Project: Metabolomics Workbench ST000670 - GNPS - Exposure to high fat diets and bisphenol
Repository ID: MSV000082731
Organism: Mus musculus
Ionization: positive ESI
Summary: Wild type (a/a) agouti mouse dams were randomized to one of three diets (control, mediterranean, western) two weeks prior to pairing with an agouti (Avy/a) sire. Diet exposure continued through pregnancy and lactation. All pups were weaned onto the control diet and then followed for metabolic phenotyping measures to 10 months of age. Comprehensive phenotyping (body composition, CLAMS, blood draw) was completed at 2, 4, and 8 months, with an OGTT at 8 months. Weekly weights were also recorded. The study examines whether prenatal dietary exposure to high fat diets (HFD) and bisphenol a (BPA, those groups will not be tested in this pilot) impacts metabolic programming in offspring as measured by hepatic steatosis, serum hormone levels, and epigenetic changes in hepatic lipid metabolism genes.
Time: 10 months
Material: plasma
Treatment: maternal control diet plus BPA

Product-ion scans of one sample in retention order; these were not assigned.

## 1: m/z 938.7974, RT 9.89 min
# tall, 40-100%
923.710; 935.778; 938.785
# medium, 10-40%
577.517
# short, 0-10%
88.112; 575.503; 918.752; 935.861

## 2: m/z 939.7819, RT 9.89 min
# tall, 40-100%
577.521; 923.709; 935.778
# medium, 10-40%
88.113; 575.503; 578.523; 935.716
# short, 0-10%
576.508; 639.486; 921.745

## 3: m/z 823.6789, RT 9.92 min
# tall, 40-100%
823.679
# medium, 10-40%
521.456; 547.472; 573.486; 818.722
# short, 0-10%
519.441; 545.458; 575.503; 601.518; 801.698

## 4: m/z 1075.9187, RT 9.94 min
# tall, 40-100%
973.727; 1075.915
# medium, 10-40%
184.073; 988.825
# short, 0-10%
1057.940

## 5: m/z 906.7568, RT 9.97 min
# tall, 40-100%
888.805; 906.758
# medium, 10-40%
603.537
# short, 0-10%
561.491; 575.503; 577.520; 584.576; 585.487; 601.515; 862.696

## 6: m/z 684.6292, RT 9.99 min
# tall, 40-100%
369.350; 684.623
# medium, 10-40%
649.592
# short, 0-10%
81.069; 149.130; 215.185; 257.223; 387.358; 666.619; 667.667

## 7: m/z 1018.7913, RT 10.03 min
# tall, 40-100%
1014.846; 1018.790
# medium, 10-40%
985.795

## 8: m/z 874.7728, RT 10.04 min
# tall, 40-100%
874.766
# medium, 10-40%
575.495; 576.496; 806.566; 806.724
# short, 0-10%
577.502; 601.507; 602.511; 603.515; 857.738

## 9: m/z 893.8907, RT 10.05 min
# tall, 40-100%
573.487; 874.768
# medium, 10-40%
547.471; 549.484; 575.501; 597.485; 623.500; 874.704; 875.705; 877.728

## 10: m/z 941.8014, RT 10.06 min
# tall, 40-100%
88.113; 577.518
# medium, 10-40%
89.116; 578.522
# short, 0-10%
629.555; 641.506; 661.423; 667.525; 894.757; 924.780

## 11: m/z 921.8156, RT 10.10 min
# tall, 40-100%
573.489; 574.492; 575.504; 576.508; 600.508; 624.508; 904.749
# medium, 10-40%
599.505; 650.524; 901.723

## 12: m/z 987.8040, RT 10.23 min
# tall, 40-100%
951.742
# medium, 10-40%
951.812; 987.812

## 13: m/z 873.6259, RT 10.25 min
# tall, 40-100%
574.490; 575.500; 576.504; 599.502; 600.505; 602.521; 856.744
# medium, 10-40%
573.487; 601.519; 838.736

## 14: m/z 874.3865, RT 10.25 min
# tall, 40-100%
575.500; 576.505; 577.509; 600.507; 601.512
# medium, 10-40%
574.491; 599.504; 602.523; 603.526; 857.750

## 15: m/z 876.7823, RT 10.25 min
# tall, 40-100%
576.507; 577.510; 876.785
# medium, 10-40%
575.499; 578.513; 600.508; 601.512; 602.518; 603.521
# short, 0-10%
859.756

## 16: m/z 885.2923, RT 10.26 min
# tall, 40-100%
878.730
# medium, 10-40%
877.722
# short, 0-10%
563.504; 564.505; 885.293

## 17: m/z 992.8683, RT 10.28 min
# tall, 40-100%
942.846; 992.862
# medium, 10-40%
88.113

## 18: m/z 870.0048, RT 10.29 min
# tall, 40-100%
782.568
# medium, 10-40%
184.072; 523.472; 571.475; 573.491; 577.503; 597.473; 599.506; 603.542; 783.567

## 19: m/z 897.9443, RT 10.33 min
# tall, 40-100%
599.506; 601.521
# medium, 10-40%
575.505; 603.534; 625.521; 834.756; 881.762
# short, 0-10%
549.488; 561.490; 577.520

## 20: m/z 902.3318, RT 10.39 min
# tall, 40-100%
579.524; 580.528; 587.501; 589.517; 601.516; 886.783; 902.322
# medium, 10-40%
578.519; 597.863; 599.503

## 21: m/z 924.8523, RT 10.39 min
# tall, 40-100%
575.503; 603.533; 625.518; 627.534; 651.534; 907.773
# medium, 10-40%
339.290; 577.517; 601.519; 653.551

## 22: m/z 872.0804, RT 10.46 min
# tall, 40-100%
369.352
# medium, 10-40%
367.335; 688.608
# short, 0-10%
575.499; 599.500; 688.521

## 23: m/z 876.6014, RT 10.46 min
# tall, 40-100%
576.507; 577.511; 578.521; 579.525; 602.523; 603.526
# medium, 10-40%
575.504; 601.520; 605.542; 859.767

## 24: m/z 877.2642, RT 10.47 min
# tall, 40-100%
576.508; 577.513; 578.521; 579.527; 602.524; 603.528
# medium, 10-40%
575.503; 580.530; 601.520; 604.533

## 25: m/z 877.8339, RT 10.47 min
# tall, 40-100%
576.508; 577.512; 578.518; 579.527; 580.529; 603.528; 604.531
# medium, 10-40%
602.523; 605.542; 860.771

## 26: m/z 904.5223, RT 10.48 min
# tall, 40-100%
601.517; 603.531
# medium, 10-40%
604.530; 605.536
# short, 0-10%
577.516; 599.501; 602.521; 606.545; 627.534; 883.777

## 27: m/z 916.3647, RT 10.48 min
# tall, 40-100%
611.880; 612.888
# medium, 10-40%
613.893; 904.816
# short, 0-10%
603.527; 604.529; 605.536; 610.874; 614.896

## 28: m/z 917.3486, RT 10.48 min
# tall, 40-100%
612.886; 613.893; 917.346
# medium, 10-40%
611.880
# short, 0-10%
614.896

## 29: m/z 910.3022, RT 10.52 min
# tall, 40-100%
537.489; 563.503; 836.769; 910.300
# medium, 10-40%
551.501; 577.519; 606.847; 607.853; 608.858; 836.615

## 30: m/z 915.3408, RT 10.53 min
# tall, 40-100%
915.334
# medium, 10-40%
610.872; 611.879; 612.884
# short, 0-10%
609.867; 613.890; 615.531; 616.535; 910.302; 910.792

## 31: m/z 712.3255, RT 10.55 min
# tall, 40-100%
381.351
# medium, 10-40%
369.348; 702.617
# short, 0-10%
255.210; 257.227; 283.243; 297.259; 311.271; 383.362

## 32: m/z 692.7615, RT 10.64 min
# tall, 40-100%
369.352; 370.356; 371.359

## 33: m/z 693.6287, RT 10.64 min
# tall, 40-100%
370.355; 371.359
# medium, 10-40%
369.351; 372.362; 693.629
# short, 0-10%
147.116; 161.131

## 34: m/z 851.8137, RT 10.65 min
# tall, 40-100%
577.520; 578.524
# medium, 10-40%
551.504; 552.508

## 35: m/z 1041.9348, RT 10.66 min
# tall, 40-100%
369.351; 577.519; 920.861; 1041.937
# medium, 10-40%
603.534
# short, 0-10%
575.494; 578.521; 604.536; 673.593

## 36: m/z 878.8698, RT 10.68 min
# tall, 40-100%
578.523; 579.526; 604.539; 605.542
# medium, 10-40%
577.519; 603.535
# short, 0-10%
576.506; 580.536; 861.783; 875.991

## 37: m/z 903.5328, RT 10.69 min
# tall, 40-100%
603.533; 604.536
# medium, 10-40%
576.507; 601.519; 602.523; 605.552; 606.553; 629.550; 630.555; 886.795

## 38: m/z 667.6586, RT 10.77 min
# tall, 40-100%
369.352; 370.356
# short, 0-10%
147.116; 161.132

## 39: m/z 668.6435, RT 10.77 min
# tall, 40-100%
370.356; 371.360
# medium, 10-40%
369.352

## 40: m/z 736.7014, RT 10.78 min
# tall, 40-100%
675.610
# medium, 10-40%
305.249; 371.367
# short, 0-10%
88.113; 287.235; 369.353; 370.356; 616.172; 736.694

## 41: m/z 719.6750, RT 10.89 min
# tall, 40-100%
397.383; 398.387
# medium, 10-40%
369.351; 370.355
# short, 0-10%
383.367

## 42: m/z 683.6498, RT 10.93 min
# tall, 40-100%
381.350; 384.370; 385.375; 386.379; 683.646
# medium, 10-40%
383.365
# short, 0-10%
147.116; 161.133; 163.145; 381.293

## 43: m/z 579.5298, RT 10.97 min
# tall, 40-100%
397.382
# medium, 10-40%
369.352; 579.536
# short, 0-10%
147.116; 161.133; 257.233; 287.278

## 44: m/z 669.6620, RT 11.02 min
# tall, 40-100%
369.352; 370.356

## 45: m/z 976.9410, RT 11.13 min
# tall, 40-100%
88.112; 589.557; 591.570; 888.838
# medium, 10-40%
601.520; 871.816
# short, 0-10%
593.591; 615.569; 696.600; 973.708

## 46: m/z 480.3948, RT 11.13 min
# tall, 40-100%
88.113; 89.117
# medium, 10-40%
102.126

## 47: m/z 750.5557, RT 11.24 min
# tall, 40-100%
369.353; 750.560
# medium, 10-40%
746.686
# short, 0-10%
88.112; 184.071; 233.219; 656.630; 746.543; 746.572; 746.604

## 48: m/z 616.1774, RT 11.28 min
# tall, 40-100%
413.267; 616.179
# medium, 10-40%
391.283; 445.363
# short, 0-10%
191.068; 279.165; 301.138; 307.295; 445.291; 557.153

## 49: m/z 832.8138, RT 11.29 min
# tall, 40-100%
810.602
# medium, 10-40%
184.073; 786.602; 806.569
# short, 0-10%
535.543; 559.543; 832.814

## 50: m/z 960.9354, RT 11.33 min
# tall, 40-100%
661.615
# medium, 10-40%
577.520; 603.536; 605.551; 631.568; 633.582; 659.598; 687.630; 895.811
# short, 0-10%
663.629

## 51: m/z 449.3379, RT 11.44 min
# tall, 40-100%
429.372
# medium, 10-40%
59.062; 449.339
# short, 0-10%
165.088; 191.147; 205.122; 383.334; 391.285; 436.338

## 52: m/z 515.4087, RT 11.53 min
# tall, 40-100%
445.369
# medium, 10-40%
88.112; 143.016; 203.130; 279.118; 329.211; 385.345; 417.376; 428.365; 445.403

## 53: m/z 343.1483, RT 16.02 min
# tall, 40-100%
163.075; 282.963
# medium, 10-40%
88.112; 127.085; 196.925; 240.230; 256.168; 256.987; 261.112
# short, 0-10%
184.981

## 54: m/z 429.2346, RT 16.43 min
# tall, 40-100%
165.090
# medium, 10-40%
88.112; 149.098; 191.109; 205.121; 383.330
# short, 0-10%
102.126; 163.111; 177.089; 368.978
